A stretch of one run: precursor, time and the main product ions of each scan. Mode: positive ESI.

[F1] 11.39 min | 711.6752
{"Mz": [711.6766, 59.0625, 676.4365, 694.6561, 640.4333, 651.2782, 217.0197, 676.4682, 411.0433, 694.4497],
 "I": [10000, 3369, 3225, 1743, 1116, 844, 690, 645, 503, 436]}

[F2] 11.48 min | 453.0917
{"Mz": [259.0645, 217.0171, 453.0938, 332.9544, 392.9850, 217.1062, 195.0349, 332.9691, 237.0807, 259.2704],
 "I": [10000, 3594, 3367, 412, 371, 241, 207, 184, 142, 134]}

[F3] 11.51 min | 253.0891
{"Mz": [195.0363, 116.9681, 59.0630, 253.0888, 134.9789, 152.9888, 88.9373, 114.9507],
 "I": [10000, 6938, 4409, 1318, 550, 227, 223, 196]}

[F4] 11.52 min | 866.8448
{"Mz": [579.5342, 593.5856, 565.5593, 849.8290, 808.5813, 567.5044, 621.6252, 806.6039, 565.5061, 607.5803],
 "I": [10000, 2868, 1401, 617, 482, 246, 241, 241, 220, 176]}

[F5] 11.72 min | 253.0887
{"Mz": [195.0356, 116.9679, 59.0628, 253.0903, 134.9778, 114.9515, 152.9891, 88.9366, 92.9315],
 "I": [10000, 6953, 4395, 1169, 547, 264, 261, 218, 105]}

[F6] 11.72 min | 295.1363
{"Mz": [237.0816, 195.0358, 116.9676, 134.9783, 295.1375, 152.9901, 221.1194, 59.0628, 177.0244, 88.9364],
 "I": [10000, 9121, 4473, 593, 347, 301, 175, 153, 132, 123]}

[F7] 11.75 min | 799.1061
{"Mz": [411.0457, 217.0166, 605.0743, 799.0966, 587.0712, 393.0390, 781.1049, 781.7856],
 "I": [10000, 5498, 2465, 1240, 286, 269, 131, 124]}

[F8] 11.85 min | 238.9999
{"Mz": [238.9994, 163.0748, 116.9678, 197.0414, 105.0342, 117.9713, 196.0388, 195.0382, 180.9775, 222.1500],
 "I": [10000, 4893, 4652, 4606, 2912, 1557, 1501, 936, 739, 719]}

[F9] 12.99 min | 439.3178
{"Mz": [439.3186, 353.2485, 357.1466, 195.0368, 217.0175, 318.9852, 245.1027, 297.1818, 422.3484, 259.0579],
 "I": [10000, 2216, 1626, 1097, 800, 668, 557, 484, 423, 392]}

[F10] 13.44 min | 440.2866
{"Mz": [440.2841, 423.2562, 115.0755, 405.2849, 87.0445, 382.2261, 289.2014, 423.2912, 347.2439, 101.0616],
 "I": [10000, 1925, 1891, 1796, 1218, 893, 814, 806, 649, 634]}

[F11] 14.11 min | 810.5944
{"Mz": [810.6007, 184.0724, 537.4869, 551.5010, 751.5165, 751.5545, 565.5137, 523.4838, 523.4661],
 "I": [10000, 1245, 640, 366, 110, 92, 92, 55, 51]}

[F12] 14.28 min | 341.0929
{"Mz": [341.0931, 259.0643, 152.0601, 229.0396, 280.9318, 165.0690, 217.0189, 59.0626, 91.0530, 280.9458],
 "I": [10000, 5479, 425, 363, 302, 270, 265, 265, 229, 176]}

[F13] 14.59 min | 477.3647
{"Mz": [477.3685, 195.0366, 59.0623, 363.3133, 416.9561, 442.3236, 283.2208, 217.0219, 417.0497, 424.3038],
 "I": [10000, 5864, 5396, 2988, 2561, 2109, 1899, 1663, 1537, 1033]}

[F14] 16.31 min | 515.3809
{"Mz": [515.3825, 455.0107, 238.9992, 195.0363, 237.0833, 59.0626, 455.2187, 321.2389, 498.4579, 217.0195],
 "I": [10000, 7329, 2732, 2434, 2273, 1414, 1240, 1041, 973, 891]}

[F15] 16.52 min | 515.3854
{"Mz": [515.3828, 455.0075, 238.9999, 237.0827, 195.0341, 217.0162, 59.0633, 457.1018, 455.2272, 321.2405],
 "I": [10000, 6104, 3018, 1923, 1617, 1204, 1152, 1116, 1066, 854]}

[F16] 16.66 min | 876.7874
{"Mz": [577.5192, 603.5346, 579.5371, 575.5043, 859.7734, 605.5404, 578.5212, 602.5248, 576.5134, 265.2554],
 "I": [10000, 6354, 832, 758, 371, 332, 314, 196, 162, 158]}

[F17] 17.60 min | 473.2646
{"Mz": [237.0829, 195.0359, 473.2655, 279.0949, 116.9678, 59.0629, 412.9612, 388.2054, 134.9799, 201.0476],
 "I": [10000, 9673, 8306, 2703, 1848, 1270, 695, 539, 450, 242]}

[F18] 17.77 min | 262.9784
{"Mz": [143.0548, 262.9810, 101.0088, 203.0758, 143.0182, 203.1129, 104.9921, 82.9985, 161.0651, 195.0346],
 "I": [10000, 9673, 9531, 6606, 5942, 5879, 5562, 4653, 3936, 1759]}

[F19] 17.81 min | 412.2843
{"Mz": [217.0177, 218.0212, 412.2856, 395.2644, 310.9766, 232.9845, 293.0019, 337.1754, 87.0443, 334.9544],
 "I": [10000, 8735, 8398, 4355, 2595, 1146, 970, 900, 844, 757]}

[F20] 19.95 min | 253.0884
{"Mz": [195.0359, 116.9678, 59.0628, 253.0890, 134.9794, 114.9515, 152.9885, 88.9385, 239.9205, 197.1194],
 "I": [10000, 5869, 3594, 878, 490, 331, 301, 229, 217, 184]}

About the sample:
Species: Homo sapiens
Study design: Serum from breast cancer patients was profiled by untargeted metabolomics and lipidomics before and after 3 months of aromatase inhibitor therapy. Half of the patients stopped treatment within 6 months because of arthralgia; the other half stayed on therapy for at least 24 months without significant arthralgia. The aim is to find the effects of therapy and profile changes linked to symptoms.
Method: positive mode
Time: baseline
Material: serum
Clinical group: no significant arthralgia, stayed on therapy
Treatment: before aromatase inhibitor therapy
Dataset: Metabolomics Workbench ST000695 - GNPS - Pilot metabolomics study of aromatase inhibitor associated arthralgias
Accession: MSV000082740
